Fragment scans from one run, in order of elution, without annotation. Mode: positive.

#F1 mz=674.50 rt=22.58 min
[351.0409,52]; [407.1021,46];
[439.2055,72]; [495.2675,284];
[496.2714,140]; [551.3304,345];
[552.3344,201]; [553.3342,41];
[607.3939,480]; [608.3971,248];
[609.2740,94]; [609.3998,75];
[650.4473,43]; [651.4456,95];
[652.4465,48]; [653.4398,40];
[658.4980,39]; [661.3943,72];
[663.4542,1000]; [664.4597,556];
[665.4606,200]; [666.4605,83]

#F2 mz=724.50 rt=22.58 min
[184.0735,688]; [311.2925,281];
[565.2999,172]; [607.3976,204];
[639.3691,223]; [663.4530,740];
[664.4569,342]; [701.4117,1000];
[701.5536,432]; [702.4086,602];
[702.5668,263]; [703.2916,240];
[703.4097,229]; [703.5690,287];
[704.5665,170]; [708.5052,235];
[709.4936,230]; [710.5126,226];
[711.5070,186]; [717.4892,193];
[721.5081,347]; [722.5110,259]

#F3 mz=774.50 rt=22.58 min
[184.0738,1000]; [311.2966,653];
[751.4102,629]; [752.5085,295];
[753.4976,381]; [754.5257,575];
[755.5310,391]; [756.5511,666];
[757.5494,461]; [758.5559,276];
[759.2286,197]; [759.5355,244];
[760.5687,283]; [761.5114,579];
[762.0223,195]; [762.5164,338];
[765.5352,200]; [766.5257,225];
[766.6927,265]; [767.5330,274];
[768.5303,206]; [772.5400,209]

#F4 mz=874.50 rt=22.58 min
[283.2640,125]; [309.2762,240];
[311.2916,341]; [603.5337,212];
[850.5725,239]; [851.5507,117];
[851.6070,148]; [852.5594,179];
[853.5721,115]; [855.5694,158];
[860.0254,128]; [860.5322,118];
[863.0776,140]; [863.5562,237];
[867.5424,325]; [868.5934,1000];
[869.5946,526]; [870.5997,266];
[871.5858,514]; [872.0797,379];
[872.5718,313]; [874.5097,178]

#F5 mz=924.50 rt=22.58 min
[309.2799,164]; [310.2825,45];
[311.2956,62]; [895.6019,95];
[896.6124,55]; [901.5178,149];
[902.5277,58]; [904.5519,49];
[908.5806,48]; [910.5687,41];
[911.5677,145]; [912.6268,1000];
[913.6351,521]; [914.6346,221];
[915.6177,142]; [916.1194,87];
[916.6168,81]; [917.0940,41];
[917.5825,102]; [918.5859,67];
[920.7041,96]; [921.6874,54]

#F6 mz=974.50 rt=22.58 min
[309.2791,187]; [310.2827,55];
[311.2932,21]; [939.6260,90];
[940.6306,47]; [941.6487,25];
[950.5771,38]; [951.6215,22];
[952.5758,25]; [955.6142,45];
[956.6538,1000]; [957.6584,702];
[958.6645,231]; [959.6339,117];
[960.1422,35]; [960.5894,25];
[961.6101,102]; [962.6191,66];
[963.6331,26]; [964.1130,22];
[966.6327,28]; [970.6406,36]

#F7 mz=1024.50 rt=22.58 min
[309.2794,194]; [310.2896,48];
[521.4255,27]; [539.4224,27];
[983.6524,105]; [984.6620,66];
[1000.6777,1000]; [1001.2984,27];
[1001.6836,773]; [1002.5710,37];
[1002.6839,270]; [1003.6937,81];
[1004.6028,32]; [1004.6979,47];
[1005.6227,99]; [1006.6300,31];
[1007.6396,53]; [1012.6022,32];
[1013.1270,31]; [1021.6039,585];
[1022.6106,283]; [1022.7435,26]

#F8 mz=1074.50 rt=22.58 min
[309.2792,71]; [522.4363,92];
[541.3844,66]; [1050.6708,147];
[1051.6692,65]; [1052.6790,108];
[1053.6610,234]; [1058.6306,71];
[1059.6931,108]; [1061.6741,82];
[1062.1849,65]; [1062.7206,76];
[1063.6658,152]; [1064.6969,82];
[1065.6320,1000]; [1066.6287,438];
[1067.6351,340]; [1068.6191,77];
[1068.7014,65]; [1069.1196,87];
[1069.6393,120]; [1072.6936,77]

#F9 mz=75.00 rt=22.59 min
[50.0137,21]; [51.0219,58];
[52.0288,52]; [53.0013,179];
[53.0372,104]; [54.0320,35];
[55.0537,71]; [56.0474,34];
[58.0254,72]; [58.0654,35];
[59.0483,1000]; [60.0432,450];
[61.0296,111]; [65.0370,109];
[67.0534,54]; [68.0523,30];
[69.0433,196]; [70.0644,133];
[72.0455,49]; [72.0785,33]

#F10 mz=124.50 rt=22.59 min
[58.0640,371]; [59.0482,1000];
[60.0438,397]; [65.0373,771];
[67.0518,347]; [72.0810,346];
[73.0634,714]; [77.0377,797];
[79.0539,311]; [81.0671,296];
[91.0521,523]; [93.0574,464];
[106.0647,312]; [107.0723,604];
[108.0788,643]; [109.0079,684];
[115.0535,264]; [118.0866,261];
[120.0837,264]; [121.0298,381];
[121.0843,407]; [122.0962,996]

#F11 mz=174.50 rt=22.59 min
[55.0550,123]; [57.0699,130];
[67.0546,136]; [69.0695,92];
[73.0648,125]; [79.0556,96];
[81.0704,147]; [91.0554,133];
[93.0675,118]; [95.0857,87];
[102.0924,195]; [107.0852,108];
[133.1022,116]; [135.1131,131];
[149.0238,240]; [153.1310,107];
[156.0820,96]; [158.0973,125];
[158.1551,1000]; [159.1590,138];
[170.0975,126]; [172.1006,97]

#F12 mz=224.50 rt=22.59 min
[55.0550,349]; [67.0544,413];
[69.0695,332]; [79.0546,260];
[81.0703,596]; [91.0542,260];
[93.0698,335]; [95.0859,530];
[105.0696,236]; [107.0854,274];
[109.1013,352]; [119.0860,310];
[121.1017,271]; [123.1178,221];
[133.1025,537]; [135.1174,229];
[147.1178,343]; [149.0242,492];
[163.1495,261]; [189.1641,1000];
[205.1597,498]; [207.1750,878]

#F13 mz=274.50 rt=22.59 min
[55.0547,75]; [57.0704,127];
[67.0545,142]; [69.0698,89];
[71.0856,100]; [81.0699,177];
[83.0860,83]; [95.0856,172];
[97.1010,74]; [109.1015,86];
[119.0859,75]; [123.1176,91];
[133.1017,93]; [135.1176,72];
[141.1281,72]; [147.1174,74];
[149.0234,1000]; [150.0261,92];
[155.1438,78]; [245.2264,159];
[263.2377,229]; [270.2804,237]

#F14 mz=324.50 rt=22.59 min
[57.0692,199]; [69.0693,175];
[71.0852,157]; [81.0689,178];
[83.0842,158]; [95.0845,209];
[107.0800,158]; [121.0996,200];
[133.0996,216]; [135.1159,163];
[151.1035,150]; [155.1420,167];
[245.2267,255]; [263.2378,410];
[264.2374,143]; [281.2483,1000];
[282.2523,425]; [299.2595,173];
[312.3602,325]; [313.2737,195];
[317.2727,168]; [319.2813,147]

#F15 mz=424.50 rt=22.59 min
[171.1375,142]; [185.1164,121];
[309.2800,141]; [341.3058,374];
[385.3370,108]; [387.3215,145];
[389.3437,210]; [391.3451,207];
[397.3412,97]; [401.3400,169];
[403.3566,537]; [404.3595,211];
[405.3650,359]; [406.3596,111];
[407.3427,182]; [411.3238,119];
[413.3392,385]; [415.3483,1000];
[416.3504,312]; [417.3456,126];
[419.3492,102]; [421.3429,165]

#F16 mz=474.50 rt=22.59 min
[291.2340,317]; [309.2749,139];
[349.3478,144]; [367.3593,193];
[391.3588,134]; [397.3487,161];
[405.3720,123]; [413.3428,109];
[415.3571,1000]; [416.3625,430];
[431.3550,161]; [433.3686,747];
[434.3739,390]; [435.3738,116];
[449.3628,150]; [451.3808,166];
[457.3699,135]; [463.3641,96];
[465.3708,127]; [467.3808,111];
[469.3903,396]; [470.3949,218]

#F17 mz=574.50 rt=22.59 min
[279.2342,204]; [281.2492,715];
[299.2598,207]; [309.2809,344];
[317.2706,357]; [339.2515,258];
[503.4117,234]; [521.4215,659];
[522.4269,297]; [539.4344,258];
[550.6309,279]; [553.3935,278];
[555.3492,294]; [557.3633,567];
[557.4464,206]; [558.3642,243];
[559.3758,182]; [559.4695,349];
[561.4155,1000]; [562.4201,384];
[563.4286,760]; [564.4358,302]

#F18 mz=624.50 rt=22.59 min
[279.2336,419]; [309.2792,399];
[573.4497,434]; [575.4623,370];
[591.4599,597]; [593.4764,379];
[603.4088,490]; [603.5280,491];
[604.4542,424]; [605.4197,1000];
[606.4275,448]; [607.4290,716];
[609.4575,684]; [610.1822,513];
[611.4658,461]; [613.4242,952];
[614.4241,538]; [615.4377,601];
[617.4541,501]; [619.4566,687];
[620.4448,398]; [621.4230,590]

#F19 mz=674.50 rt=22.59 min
[184.0748,37]; [351.0412,49];
[407.1019,48]; [439.2052,75];
[495.2675,290]; [496.2708,145];
[551.3301,352]; [552.3354,163];
[553.3349,36]; [607.3927,464];
[608.3978,213]; [609.2734,101];
[609.3935,51]; [610.2752,31];
[651.4570,74]; [652.4577,30];
[661.3978,35]; [663.4549,1000];
[664.4575,554]; [665.4625,199];
[666.4697,83]; [667.4766,31]

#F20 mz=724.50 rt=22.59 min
[184.0738,922]; [311.2963,347];
[565.3002,191]; [607.3885,219];
[639.3762,242]; [663.4565,753];
[664.4617,397]; [701.4072,1000];
[701.5594,453]; [702.4130,529];
[702.5490,208]; [703.2876,213];
[703.4297,277]; [703.5553,303];
[704.5612,218]; [705.4880,236];
[708.5070,266]; [709.5008,246];
[710.5065,282]; [717.4880,280];
[721.5120,325]; [722.5003,192]

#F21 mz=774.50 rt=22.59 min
[184.0733,1000]; [311.2943,638];
[312.2980,158]; [521.4549,160];
[751.4092,539]; [752.4038,281];
[752.5134,205]; [753.5021,247];
[754.5238,513]; [755.5256,269];
[756.5486,644]; [757.5453,414];
[758.2239,158]; [758.5510,346];
[759.5518,180]; [761.5098,305];
[762.0193,217]; [762.5205,335];
[766.5354,162]; [767.5362,353];
[769.5376,183]; [772.4988,179]

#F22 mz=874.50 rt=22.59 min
[309.2781,199]; [310.2875,79];
[311.2922,257]; [603.5343,109];
[850.5813,112]; [851.0782,105];
[851.5643,244]; [852.5800,123];
[853.5827,94]; [855.5673,98];
[860.0303,129]; [862.5651,109];
[863.0639,124]; [863.5767,125];
[867.5317,188]; [868.6026,1000];
[869.5974,454]; [870.6004,246];
[870.9988,88]; [871.5822,353];
[872.0809,194]; [872.5735,229]

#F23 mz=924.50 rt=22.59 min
[309.2795,172]; [311.2954,56];
[895.5995,120]; [896.5978,49];
[901.5265,83]; [902.5432,74];
[903.5305,51]; [904.5583,47];
[905.0701,43]; [907.5972,39];
[909.5294,36]; [910.5525,36];
[911.5677,88]; [912.6296,1000];
[913.6309,593]; [914.6304,178];
[915.6138,76]; [916.1090,60];
[916.6051,52]; [917.5736,68];
[920.6938,57]; [921.6813,47]

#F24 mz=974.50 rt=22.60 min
[309.2809,168]; [310.2833,30];
[939.6240,81]; [940.6328,45];
[941.6542,21]; [951.1184,30];
[951.6191,38]; [954.6071,23];
[955.5854,46]; [956.6510,1000];
[957.6566,569]; [958.6597,227];
[959.0524,22]; [959.6469,65];
[960.6556,39]; [961.6011,104];
[962.5920,35]; [964.6116,28]

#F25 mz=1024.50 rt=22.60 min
[309.2788,146]; [310.2835,41];
[983.6336,66]; [984.6533,53];
[1000.6782,1000]; [1001.6816,774];
[1002.2031,37]; [1002.6868,334];
[1003.6731,109]; [1004.1187,49];
[1004.6722,70]; [1005.6365,69];
[1006.6349,57]; [1010.1293,30];
[1012.6534,40]; [1016.9828,35];
[1017.6772,57]; [1018.6969,54];
[1019.6999,32]; [1021.6064,427];
[1022.1759,39]; [1022.6130,236]

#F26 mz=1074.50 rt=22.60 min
[1050.6754,196]; [1054.6844,179];
[1055.3008,114]; [1055.7019,146];
[1056.6306,238]; [1060.3348,114];
[1061.2192,148]; [1061.6699,179];
[1062.1843,221]; [1062.6833,114];
[1063.7681,147]; [1065.6466,1000];
[1066.6571,660]; [1067.6300,452];
[1068.2083,114]; [1069.0070,115];
[1069.0703,131]; [1069.5841,99];
[1069.6858,231]; [1070.1776,140];
[1070.3788,131]; [1071.7098,99]

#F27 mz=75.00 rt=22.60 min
[50.0149,50]; [51.0230,102];
[53.0019,122]; [53.0374,196];
[54.0348,47]; [55.0519,72];
[56.0476,30]; [57.0689,35];
[58.0635,50]; [59.0483,1000];
[60.0428,448]; [61.0289,120];
[61.0398,68]; [63.0226,35];
[65.0372,54]; [67.0509,44];
[68.0459,33]; [69.0424,254];
[70.0632,54]; [72.0448,34];
[72.0787,88]; [73.0616,40]

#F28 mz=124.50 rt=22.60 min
[55.0553,320]; [59.0493,928];
[65.0384,738]; [67.0507,390];
[72.0804,312]; [73.0641,554];
[77.0388,707]; [79.0547,436];
[81.0693,290]; [91.0550,662];
[93.0578,465]; [103.0556,306];
[105.0719,292]; [106.0658,388];
[107.0774,339]; [108.0817,536];
[109.0123,370]; [109.0766,340];
[120.0816,352]; [121.0282,294];
[121.0901,283]; [122.0973,1000]

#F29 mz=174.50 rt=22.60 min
[55.0548,74]; [57.0705,90];
[67.0546,103]; [69.0700,87];
[73.0656,91]; [79.0545,78];
[81.0710,86]; [91.0543,118];
[93.0627,111]; [102.0923,178];
[133.1021,85]; [135.1155,169];
[149.0231,180]; [151.1134,68];
[152.1423,95]; [153.1287,72];
[156.0799,85]; [158.0979,143];
[158.1548,1000]; [159.1578,129];
[170.0981,120]; [172.1023,111]

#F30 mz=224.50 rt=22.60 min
[55.0547,278]; [67.0549,383];
[69.0704,305]; [79.0546,227];
[81.0702,553]; [91.0542,269];
[93.0700,289]; [95.0861,537];
[105.0699,215]; [107.0861,239];
[109.1015,361]; [119.0862,357];
[121.1017,235]; [123.1167,235];
[133.1014,442]; [135.1168,260];
[147.1169,273]; [149.0246,361];
[163.1482,217]; [189.1650,1000];
[205.1603,449]; [207.1755,878]

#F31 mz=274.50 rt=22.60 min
[55.0540,99]; [57.0697,135];
[67.0542,162]; [69.0697,112];
[71.0852,115]; [81.0698,224];
[83.0853,107]; [95.0857,198];
[97.1015,92]; [109.1012,101];
[119.0850,79]; [121.1013,86];
[123.1166,121]; [133.1014,106];
[135.1164,89]; [147.1168,71];
[149.0236,1000]; [150.0266,97];
[155.1431,95]; [245.2290,218];
[263.2382,251]; [270.2802,276]

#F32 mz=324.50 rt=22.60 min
[57.0687,194]; [71.0845,151];
[81.0683,230]; [95.0840,210];
[121.0990,173]; [123.1153,146];
[133.1008,188]; [135.1158,167];
[149.1309,171]; [155.1432,153];
[245.2246,301]; [253.2536,168];
[263.2364,428]; [264.2387,206];
[281.2468,1000]; [282.2482,558];
[291.2280,181]; [299.2583,229];
[307.2361,163]; [312.3618,291];
[313.2719,258]; [319.2680,169]

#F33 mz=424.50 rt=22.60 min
[171.1375,106]; [185.1187,134];
[309.2825,129]; [341.3072,355];
[377.3412,120]; [387.3274,161];
[389.3420,248]; [391.3456,182];
[401.3414,161]; [403.3581,455];
[404.3614,190]; [405.3727,245];
[406.3648,102]; [407.3485,200];
[411.3190,139]; [413.3409,343];
[414.3474,116]; [415.3468,1000];
[416.3519,293]; [417.3420,137];
[419.3384,107]; [421.3455,121]

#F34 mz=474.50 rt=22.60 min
[291.2332,222]; [309.2747,149];
[349.3467,116]; [367.3586,167];
[391.3583,131]; [397.3483,137];
[413.3422,116]; [415.3556,1000];
[416.3596,365]; [417.3623,114];
[431.3533,157]; [433.3679,721];
[434.3734,350]; [435.3741,106];
[449.3622,157]; [451.3778,179];
[457.3686,131]; [465.3697,124];
[467.3790,118]; [469.3891,407];
[470.3947,199]; [471.3100,109]

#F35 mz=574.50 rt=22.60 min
[207.1746,217]; [263.2365,202];
[279.2315,196]; [281.2464,1000];
[282.2506,245]; [299.2569,300];
[309.2773,213]; [317.2668,410];
[503.4067,318]; [521.4177,735];
[522.4219,364]; [539.4288,256];
[550.6259,251]; [553.3844,195];
[555.3438,235]; [557.3572,407];
[557.4434,208]; [559.4662,280];
[561.4094,566]; [562.4153,242];
[563.4248,545]; [564.4303,198]

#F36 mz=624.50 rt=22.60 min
[279.2310,517]; [309.2802,487];
[355.0711,417]; [573.4490,521];
[575.4596,441]; [589.4497,388];
[591.4651,551]; [593.4714,518];
[603.4054,475]; [603.5258,457];
[605.4196,1000]; [606.4319,427];
[607.4410,565]; [608.4445,453];
[609.4633,520]; [610.1804,656];
[613.4206,787]; [614.4365,391];
[615.4379,676]; [617.4520,474];
[619.4591,502]; [621.4285,453]

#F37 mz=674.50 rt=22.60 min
[184.0751,44]; [351.0385,33];
[439.2057,91]; [495.2666,349];
[496.2717,209]; [497.2772,33];
[551.3298,367]; [552.3323,189];
[553.3315,47]; [607.3939,505];
[608.3948,251]; [609.2707,67];
[609.4001,66]; [650.4615,42];
[651.4578,96]; [652.4549,41];
[659.4807,29]; [661.3979,55];
[663.4549,1000]; [664.4595,580];
[665.4609,225]; [666.4660,74]

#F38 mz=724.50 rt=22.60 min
[184.0744,753]; [311.2971,316];
[551.3257,135]; [601.3408,151];
[607.3936,299]; [663.4534,632];
[664.4589,475]; [701.4115,1000];
[701.5542,427]; [702.4134,563];
[702.5592,238]; [703.4153,207];
[703.5657,294]; [704.4382,144];
[704.5646,131]; [705.4810,164];
[708.5017,184]; [709.4929,197];
[710.5093,252]; [716.5560,149];
[717.4915,292]; [721.5092,208]

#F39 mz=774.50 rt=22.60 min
[184.0725,1000]; [311.2943,742];
[495.4233,176]; [751.4058,460];
[752.4151,225]; [752.9963,202];
[753.4980,233]; [754.5200,680];
[755.5187,515]; [756.5477,699];
[757.5422,415]; [758.5646,253];
[759.5356,273]; [760.5850,195];
[761.5131,580]; [762.0195,243];
[762.5197,299]; [764.5223,201];
[766.5275,188]; [767.5483,234];
[770.5356,264]; [772.5037,222]

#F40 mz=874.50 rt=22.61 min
[133.0856,48]; [283.2655,52];
[309.2802,206]; [311.2971,156];
[603.5362,80]; [850.5847,78];
[851.5656,188]; [852.5744,122];
[854.5746,52]; [855.5617,70];
[861.5521,45]; [862.5751,78];
[863.0809,75]; [863.5775,84];
[867.5448,175]; [868.6028,1000];
[869.6030,444]; [870.6061,243];
[871.5828,289]; [872.0822,153];
[872.4432,56]; [872.5843,117]

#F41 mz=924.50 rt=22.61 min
[309.2759,187]; [310.2777,53];
[895.5910,108]; [896.5995,66];
[901.5132,78]; [902.5209,43];
[903.5468,56]; [904.5327,43];
[906.5881,32]; [907.0875,35];
[909.5921,39]; [911.5788,50];
[912.6194,1000]; [913.6277,567];
[914.6298,213]; [915.6040,141];
[916.1092,62]; [916.6085,46];
[917.5867,92]; [918.5768,37];
[920.6674,84]; [921.6757,38]

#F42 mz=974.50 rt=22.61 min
[309.2766,156]; [310.2780,35];
[939.6233,87]; [940.6387,37];
[955.5837,36]; [955.6482,22];
[956.6454,1000]; [957.6486,618];
[958.6450,270]; [959.6399,79];
[960.6351,35]; [961.5881,36];
[962.6042,46]; [963.5673,21];
[970.2829,20]; [971.6071,25];
[972.5527,25]

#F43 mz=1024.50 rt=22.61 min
[309.2806,194]; [310.2817,40];
[983.6615,58]; [984.6509,37];
[1000.6758,1000]; [1001.6847,896];
[1002.6931,357]; [1003.6751,146];
[1004.1433,40]; [1004.6194,51];
[1004.6893,53]; [1005.6480,99];
[1006.6373,72]; [1007.6309,51];
[1008.1151,41]; [1010.7758,34];
[1011.6354,32]; [1014.6201,38];
[1018.4860,38]; [1020.6675,50];
[1021.6110,621]; [1022.6105,350]

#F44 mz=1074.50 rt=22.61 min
[309.2755,164]; [310.2921,96];
[539.4439,103]; [1050.6323,102];
[1050.6888,260]; [1051.1621,169];
[1053.6406,169]; [1057.6827,110];
[1058.6118,102]; [1059.1947,169];
[1063.6221,194]; [1064.7540,170];
[1065.6343,1000]; [1066.6479,811];
[1067.6426,583]; [1068.6438,152];
[1069.6035,102]; [1070.6594,415];
[1071.1917,178]; [1071.6591,85];
[1072.3086,154]; [1072.6968,178]

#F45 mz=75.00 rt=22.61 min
[50.0164,37]; [51.0246,86];
[53.0023,167]; [53.0401,101];
[54.0112,43]; [55.0206,30];
[55.0563,33]; [56.0516,30];
[58.0304,42]; [58.0665,23];
[59.0508,1000]; [60.0452,448];
[61.0343,161]; [65.0393,49];
[67.0558,29]; [69.0457,267];
[70.0660,89]; [72.0440,30];
[72.0820,60]

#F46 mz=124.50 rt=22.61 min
[58.0665,262]; [59.0506,828];
[60.0463,218]; [65.0393,747];
[67.0536,323]; [72.0826,485];
[73.0652,663]; [77.0394,650];
[79.0552,386]; [81.0718,260];
[91.0549,406]; [93.0591,475];
[107.0742,368]; [108.0815,490];
[109.0119,485]; [109.0783,234];
[114.0927,215]; [118.0872,292];
[120.0826,418]; [121.0305,523];
[121.0879,227]; [122.0979,1000]

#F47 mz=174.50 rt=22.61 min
[55.0548,157]; [57.0703,105];
[67.0543,157]; [69.0706,144];
[73.0649,99]; [79.0543,128];
[81.0709,112]; [91.0551,172];
[93.0669,172]; [102.0924,172];
[105.0708,103]; [107.0854,129];
[109.1022,115]; [133.1010,129];
[135.1171,239]; [149.0254,182];
[152.1444,131]; [153.1289,97];
[158.0976,123]; [158.1546,1000];
[159.1572,137]; [170.0977,143]

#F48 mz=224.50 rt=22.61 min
[55.0542,350]; [67.0543,527];
[69.0695,302]; [79.0541,308];
[81.0696,530]; [91.0544,276];
[93.0692,354]; [95.0848,508];
[105.0697,232]; [107.0844,273];
[109.1003,344]; [119.0849,364];
[121.0994,255]; [123.1154,294];
[133.1001,534]; [135.1147,263];
[147.1158,367]; [149.0226,406];
[163.1467,254]; [189.1629,1000];
[205.1576,330]; [207.1732,932]

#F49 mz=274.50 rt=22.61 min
[55.0540,64]; [57.0699,98];
[67.0536,116]; [69.0695,83];
[71.0845,88]; [81.0688,132];
[95.0843,133]; [119.0838,59];
[121.0996,69]; [123.1169,73];
[133.1004,89]; [135.1164,79];
[137.1337,61]; [149.0233,1000];
[150.0262,100]; [155.1442,66];
[161.1329,64]; [205.0850,63];
[245.2280,147]; [263.2377,176];
[270.2796,316]; [271.2812,80]

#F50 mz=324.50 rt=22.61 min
[57.0705,202]; [69.0703,161];
[71.0861,159]; [81.0707,221];
[83.0856,153]; [95.0857,214];
[97.1003,141]; [107.0821,138];
[109.1002,179]; [121.1011,165];
[123.1175,176]; [133.1012,202];
[245.2270,393]; [253.2519,185];
[263.2368,437]; [264.2387,225];
[281.2487,1000]; [282.2509,496];
[309.2708,159]; [312.3619,223];
[313.2664,247]; [319.2698,144]

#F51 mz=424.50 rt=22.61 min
[171.1372,104]; [185.1167,130];
[309.2776,138]; [341.3041,375];
[385.3324,107]; [387.3250,186];
[389.3391,254]; [391.3461,176];
[401.3408,166]; [403.3546,547];
[404.3598,165]; [405.3662,323];
[406.3605,111]; [407.3427,177];
[411.3189,119]; [413.3401,409];
[414.3444,147]; [415.3448,1000];
[416.3497,351]; [417.3397,127];
[419.3387,140]; [421.3459,130]

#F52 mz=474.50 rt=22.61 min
[291.2305,252]; [309.2747,156];
[367.3555,167]; [391.3554,133];
[397.3449,137]; [413.3401,163];
[415.3531,1000]; [416.3589,415];
[431.3518,211]; [433.3654,801];
[434.3697,327]; [439.3549,145];
[449.3604,191]; [451.3761,182];
[457.3641,193]; [459.3814,154];
[463.3583,142]; [465.3685,186];
[467.3784,142]; [469.3859,410];
[470.3918,193]; [471.3148,170]

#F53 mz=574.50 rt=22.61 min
[279.2314,230]; [281.2473,844];
[299.2588,304]; [309.2794,407];
[317.2694,465]; [339.2502,332];
[503.4091,221]; [521.4198,668];
[522.4269,322]; [539.4343,267];
[550.6270,359]; [553.3900,275];
[555.3502,373]; [557.3608,644];
[557.4442,320]; [558.3676,288];
[559.4686,506]; [560.4756,240];
[561.4110,1000]; [562.4174,343];
[563.4277,914]; [564.4326,375]

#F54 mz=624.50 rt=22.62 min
[279.2324,392]; [309.2773,417];
[355.0699,418]; [573.4490,424];
[575.4601,447]; [589.4427,343];
[591.4553,447]; [593.4701,412];
[603.4059,398]; [603.5290,517];
[605.4211,981]; [606.4172,420];
[607.4295,794]; [609.4556,724];
[610.1802,608]; [611.1816,359];
[613.4274,1000]; [614.4340,617];
[615.4371,706]; [617.4503,524];
[619.4583,474]; [621.4282,439]

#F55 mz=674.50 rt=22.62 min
[351.0396,41]; [407.0978,51];
[439.2027,75]; [440.2055,31];
[495.2644,288]; [496.2699,126];
[497.2695,31]; [551.3289,350];
[552.3343,156]; [607.3917,451];
[608.3932,233]; [609.2706,112];
[609.4014,49]; [610.2778,33];
[650.4507,37]; [651.4559,63];
[661.3991,68]; [663.4515,1000];
[664.4570,579]; [665.4567,223];
[666.4614,79]; [667.4603,34]

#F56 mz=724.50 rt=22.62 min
[184.0728,689]; [311.2924,335];
[323.1497,146]; [379.2119,152];
[489.2017,146]; [601.3362,181];
[607.3912,265]; [639.3713,148];
[663.4523,760]; [664.4449,479];
[701.4067,1000]; [701.5519,378];
[702.4106,482]; [702.5572,219];
[703.4112,207]; [703.5673,302];
[704.4224,145]; [706.5305,168];
[709.4874,148]; [717.4786,149];
[721.5087,390]; [722.5101,270]

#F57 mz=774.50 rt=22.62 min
[184.0738,1000]; [311.2936,743];
[495.4359,188]; [751.4197,372];
[752.4284,359]; [753.5011,289];
[754.5195,535]; [755.5251,281];
[756.5532,649]; [757.5436,539];
[758.5546,300]; [759.5461,171];
[760.5695,300]; [761.5172,512];
[762.0166,250]; [762.5231,259];
[766.5135,220]; [767.5348,207];
[768.5665,158]; [768.6796,177];
[770.5396,185]; [772.5150,223]

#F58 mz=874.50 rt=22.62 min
[309.2820,184]; [310.2872,59];
[311.2943,107]; [603.5317,64];
[850.5757,73]; [851.5780,153];
[852.5682,120]; [853.5864,65];
[855.5829,56]; [856.5768,49];
[860.5588,64]; [861.5464,45];
[862.5648,51]; [863.5684,71];
[867.5443,227]; [868.5978,1000];
[869.6045,555]; [870.5098,46];
[870.5983,157]; [871.5789,231];
[872.0773,113]; [872.5856,118]

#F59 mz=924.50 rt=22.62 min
[309.2791,154]; [310.2835,43];
[311.2926,29]; [895.5983,116];
[896.5966,53]; [901.5176,89];
[902.5337,52]; [903.5221,30];
[904.5555,52]; [907.0967,41];
[907.5870,42]; [909.5718,38];
[911.5743,53]; [912.6253,1000];
[913.6298,550]; [914.6274,201];
[915.6093,106]; [916.1081,69];
[916.6290,46]; [917.6050,63];
[918.5682,41]; [920.6823,60]

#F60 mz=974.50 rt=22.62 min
[309.2820,211]; [310.2796,36];
[939.6252,81]; [940.6373,30];
[951.5542,26]; [955.5551,27];
[956.6540,1000]; [957.6557,555];
[958.6568,212]; [959.5500,24];
[959.6544,75]; [960.1278,43];
[960.6309,23]; [961.1360,24];
[961.6187,77]; [965.4896,23]

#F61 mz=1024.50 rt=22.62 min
[309.2775,149]; [310.2801,28];
[983.6537,61]; [984.6621,53];
[1000.2018,32]; [1000.6812,1000];
[1001.6830,732]; [1001.7917,32];
[1002.6786,309]; [1003.6888,113];
[1004.6949,62]; [1005.6216,173];
[1006.6247,60]; [1006.6771,32];
[1007.6223,66]; [1009.6850,45];
[1012.5500,30]; [1016.0806,33];
[1016.6959,40]; [1018.6843,40];
[1021.6087,465]; [1022.6131,261]

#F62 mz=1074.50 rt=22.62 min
[309.2793,253]; [539.4313,158];
[540.4453,151]; [1050.6692,188];
[1050.7377,399]; [1051.7198,366];
[1055.6450,290]; [1057.7656,177];
[1058.1560,199]; [1060.2059,155];
[1062.6744,279]; [1065.6244,1000];
[1065.6926,357]; [1066.6394,750];
[1067.6339,469]; [1068.6577,602];
[1069.2766,155]; [1069.6752,538];
[1070.6288,156]; [1070.6776,156];
[1071.7139,358]; [1072.6771,471]

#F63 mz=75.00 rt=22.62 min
[50.0158,23]; [51.0243,88];
[52.0302,52]; [53.0030,82];
[53.0394,87]; [55.0534,123];
[56.0517,52]; [58.0309,58];
[58.0664,31]; [59.0492,1000];
[60.0445,667]; [60.0853,25];
[61.0396,181]; [65.0407,108];
[67.0538,53]; [69.0446,288];
[70.0659,152]; [72.0442,40];
[72.0801,185]; [73.0606,62]

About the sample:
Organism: Homo sapiens
MS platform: TripleTOF 5600+
Study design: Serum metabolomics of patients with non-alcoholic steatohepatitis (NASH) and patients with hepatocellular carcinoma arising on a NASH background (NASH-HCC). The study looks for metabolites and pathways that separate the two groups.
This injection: method: SWATH positive mode; material: serum; clinical group: NASH with hepatocellular carcinoma
Dataset: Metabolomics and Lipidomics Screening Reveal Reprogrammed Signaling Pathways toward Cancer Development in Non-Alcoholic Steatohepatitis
